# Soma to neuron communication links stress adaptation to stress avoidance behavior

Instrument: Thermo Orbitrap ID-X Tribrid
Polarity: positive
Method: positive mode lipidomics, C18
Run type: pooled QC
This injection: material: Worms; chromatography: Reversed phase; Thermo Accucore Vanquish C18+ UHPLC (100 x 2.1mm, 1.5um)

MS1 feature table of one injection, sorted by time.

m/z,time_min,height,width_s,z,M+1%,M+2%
798.5992,14.79,1.9e5,17,2,70,-
833.6551,14.79,1.9e5,12,-,-,-
904.6001,14.79,1.4e5,12,-,-,-
742.5744,14.82,5.3e5,8,1,44,-
690.5430,14.82,5.3e5,8,1,43,-
838.6311,14.82,3.3e5,9,1,55,-
658.5409,14.82,2.2e5,9,-,-,-
686.6293,14.85,1.0e6,6,1,44,-
497.4564,14.85,1.0e6,8,1,37,-
511.5085,14.85,9.1e5,6,1,29,10
542.5142,14.85,6.5e5,6,1,39,-
514.4829,14.85,5.6e5,8,-,-,-
663.5535,14.85,5.2e5,6,1,42,-
519.4383,14.85,2.6e5,6,-,-,-
584.5614,14.85,1.6e5,6,-,-,-
641.5715,14.85,1.5e5,9,-,-,-
770.6054,14.87,7.2e5,9,1,62,-
738.5407,14.87,1.8e5,9,-,-,-
747.6371,14.87,1.5e5,11,1,56,-
762.5666,14.90,1.2e6,8,1,57,-
1455.1602,14.90,6.7e5,6,1,87,48
706.5381,14.90,4.8e5,8,1,41,-
1477.1432,14.90,2.5e5,6,1,86,-
512.5030,14.90,1.8e5,15,1,47,-
1327.1211,14.92,1.7e6,6,1,95,37
698.5929,14.92,1.7e6,8,1,48,-
756.6710,14.92,1.6e6,6,1,55,13
1332.0766,14.92,7.2e5,6,1,91,54
728.6398,14.92,6.1e5,8,1,38,-
796.6211,14.92,5.9e5,8,1,53,-
714.6246,14.92,4.3e5,8,1,63,-
405.4454,14.92,3.2e5,6,-,-,-
676.5275,14.92,2.9e5,8,-,-,-
693.5065,14.92,2.9e5,8,1,47,-
751.5622,14.92,2.0e5,27,-,-,-
465.4665,14.92,1.9e5,6,-,-,-
686.5925,14.92,1.7e5,9,-,-,-
360.2017,14.92,1.7e5,62,-,-,-
790.5961,14.95,1.2e6,11,1,49,15
787.6657,14.95,6.1e5,8,1,57,-
807.6218,14.95,5.3e5,8,1,57,-
422.3992,14.95,5.1e5,8,-,-,-
525.5605,14.95,3.9e5,8,-,-,-
489.5393,14.95,3.3e5,8,-,-,-
754.5357,14.95,3.0e5,12,1,52,-
1464.1007,14.95,2.5e5,6,1,82,34
804.6922,14.95,2.3e5,8,1,50,-
476.2853,14.95,1.8e5,29,-,-,-
283.1541,14.95,1.7e5,207,-,-,-
789.6475,14.97,9.2e5,9,-,-,-
835.6534,14.97,6.7e5,8,1,41,-
778.5954,14.97,5.7e5,9,1,46,-
537.5353,14.97,4.4e5,9,1,43,-
582.5933,14.97,3.2e5,9,1,41,-
332.2068,14.97,2.6e5,29,-,-,-
432.2955,14.97,2.4e5,27,-,-,-
809.6473,14.97,2.4e5,6,1,39,-
832.7235,14.97,2.4e5,8,-,-,-
446.2748,14.97,1.9e5,27,-,-,-
812.5788,14.97,1.8e5,9,1,50,-
1460.1056,14.97,1.7e5,8,1,97,-
378.2486,14.97,1.6e5,27,-,-,-
330.1912,14.97,1.5e5,27,-,-,-
595.5883,14.97,1.5e5,6,-,-,-
438.2697,14.97,1.5e5,27,-,-,-
406.2435,15.00,4.8e5,27,1,17,-
346.2224,15.00,4.2e5,30,-,-,-
364.2330,15.00,4.1e5,27,-,-,-
850.6317,15.00,3.9e5,8,1,57,-
350.2173,15.00,3.6e5,27,-,-,-
448.2904,15.00,3.6e5,29,-,-,-
390.2486,15.00,3.6e5,29,1,27,-
437.3455,15.00,3.5e5,27,-,-,-
334.2224,15.00,2.9e5,30,-,-,-
464.2853,15.00,2.8e5,27,1,27,-
306.1911,15.00,2.6e5,29,-,-,-
320.2068,15.00,2.5e5,32,-,-,-
352.2330,15.00,2.5e5,27,-,-,-
388.2694,15.00,2.3e5,29,-,-,-
750.5400,15.00,1.9e5,15,-,-,-
404.2279,15.00,1.8e5,29,-,-,-
406.2799,15.00,1.7e5,27,-,-,-
662.5720,15.00,1.5e5,6,-,-,-
402.2850,15.00,1.5e5,29,-,-,-
522.3271,15.00,1.4e5,24,-,-,-
634.5406,15.02,7.7e5,9,1,45,-
740.5591,15.02,6.8e5,20,1,50,-
422.2748,15.02,2.0e5,27,-,-,-
434.2748,15.02,1.9e5,30,-,-,-
430.2799,15.02,1.5e5,27,-,-,-
462.2697,15.02,1.5e5,29,-,-,-
674.5713,15.05,2.5e5,9,1,44,-
792.5512,15.05,2.4e5,8,1,49,-
614.5719,15.05,1.7e5,8,-,-,-
646.5406,15.07,1.7e6,9,1,43,10
781.6191,15.07,5.8e5,9,1,52,-
848.6135,15.07,5.2e5,8,1,49,-
884.6850,15.07,4.9e5,8,1,53,-
836.6134,15.07,4.0e5,9,1,58,-
872.6841,15.07,3.7e5,8,-,-,-
844.6535,15.07,3.4e5,8,1,45,-
808.5828,15.07,3.3e5,9,1,50,-
651.4960,15.07,2.3e5,9,1,47,-
672.6145,15.07,2.2e5,15,-,-,-
708.5115,15.10,5.1e5,26,1,49,-
721.5070,15.10,3.8e5,18,1,52,-
596.5249,15.10,3.4e5,9,1,33,-
810.6365,15.10,3.2e5,9,-,-,-
764.5756,15.10,1.5e5,15,1,49,-
750.5585,15.12,3.2e5,26,-,-,-
367.3359,15.12,1.8e5,8,-,-,-
838.6319,15.15,7.3e5,8,1,51,15
793.6703,15.15,5.0e5,8,1,17,-
408.2592,15.15,3.4e5,27,1,20,-
348.2381,15.15,2.1e5,27,-,-,-
446.3111,15.15,1.5e5,30,-,-,-
436.3421,15.18,1.2e6,27,-,-,-
413.2662,15.18,3.9e5,29,-,-,-
774.5407,15.18,3.7e5,8,1,52,-
622.5405,15.18,3.1e5,8,-,-,-
392.2644,15.18,2.9e5,27,-,-,-
478.3890,15.18,2.7e5,30,-,-,-
674.6292,15.20,1.4e6,6,1,47,-
525.5605,15.20,9.8e5,6,1,36,-
657.6028,15.20,5.2e5,8,1,35,-
679.5846,15.20,5.0e5,6,-,-,-
702.6606,15.20,4.0e5,6,1,52,-
489.5394,15.20,3.7e5,8,-,-,-
764.5562,15.20,1.8e5,9,-,-,-
700.6452,15.20,1.6e5,9,-,-,-
782.5697,15.23,3.4e5,8,1,53,-
678.5435,15.23,2.8e5,8,-,-,-
830.6724,15.23,2.4e5,12,1,71,-
794.6045,15.23,2.2e5,6,-,-,-
821.6753,15.23,1.8e5,6,-,-,-
688.5872,15.23,1.4e5,12,-,-,-
660.5562,15.25,1.3e6,9,1,49,12
872.6844,15.25,7.8e5,9,1,49,11
744.5539,15.25,6.3e5,9,1,54,-
766.5747,15.25,5.3e5,12,1,64,-
712.2344,15.25,3.7e5,6,1,69,-
811.6295,15.28,1.5e6,12,1,52,16
789.6853,15.28,6.1e5,8,-,-,-
789.6953,15.28,5.6e5,9,1,47,-
789.5995,15.28,4.6e5,12,1,46,-
847.7004,15.28,4.1e5,9,1,55,-
780.5512,15.28,2.9e5,12,1,45,-
789.7095,15.28,2.0e5,8,-,-,-
820.6533,15.28,1.9e5,8,-,-,-
1488.1365,15.28,1.7e5,8,1,83,-
1490.1129,15.30,5.0e5,8,1,94,33
796.6209,15.33,4.4e5,9,1,59,-
754.6184,15.33,2.5e5,11,1,64,-
772.5852,15.33,1.8e5,14,1,70,-
789.5711,15.33,1.7e5,9,-,-,-
1465.1038,15.33,1.6e5,6,-,-,-
777.6122,15.33,1.5e5,9,-,-,-
850.6314,15.35,1.4e6,9,1,59,17
810.5978,15.35,1.3e6,9,1,48,10
702.5436,15.35,5.7e5,8,-,-,-
754.5360,15.35,2.0e5,8,1,64,-
646.5406,15.38,1.5e6,8,1,44,-
672.5563,15.38,4.2e5,9,1,51,-
544.4935,15.40,5.7e5,6,1,32,-
674.5726,15.40,2.2e5,6,-,-,-
651.4961,15.40,2.0e5,6,-,-,-
717.5904,15.43,4.6e5,8,1,54,-
726.5409,15.43,1.9e5,6,-,-,-
770.5691,15.45,6.2e5,8,1,54,-
1432.1108,15.45,3.0e5,6,1,99,-
1486.1209,15.45,2.3e5,8,1,110,-
728.5156,15.45,2.1e5,6,-,-,-
1456.1105,15.48,1.4e6,8,1,98,48
750.5403,15.48,8.1e5,9,1,54,-
738.5666,15.48,6.1e5,8,1,52,32
815.6629,15.48,3.8e5,9,1,55,-
650.5720,15.48,3.3e5,8,1,43,-
775.6321,15.48,3.0e5,8,1,43,-
766.5979,15.48,3.0e5,8,1,59,-
627.4961,15.48,2.8e5,8,-,-,-
495.5136,15.48,2.5e5,6,-,-,-
829.6786,15.48,1.8e5,8,-,-,-
901.7112,15.48,1.8e5,18,-,-,-
720.5538,15.50,1.0e6,8,1,45,11
477.5030,15.50,2.1e5,6,-,-,-
628.4993,15.50,2.1e5,20,-,-,-
1482.1267,15.50,1.9e5,6,-,-,-
402.2486,15.53,2.3e5,87,-,-,-
730.6556,15.56,7.9e5,6,1,46,-
758.6865,15.56,6.7e5,6,1,45,-
686.5719,15.56,4.5e5,8,1,47,-
584.5249,15.56,3.7e5,9,1,42,-
786.6367,15.56,3.3e5,9,-,-,-
735.6110,15.56,2.8e5,6,-,-,-
771.6818,15.56,2.5e5,6,-,-,-
589.4802,15.56,2.1e5,8,-,-,-
784.5850,15.58,1.2e6,8,1,53,-
838.6322,15.58,5.6e5,9,1,59,-
840.6474,15.58,4.7e5,15,1,61,-
408.2591,15.58,3.8e5,27,1,19,-
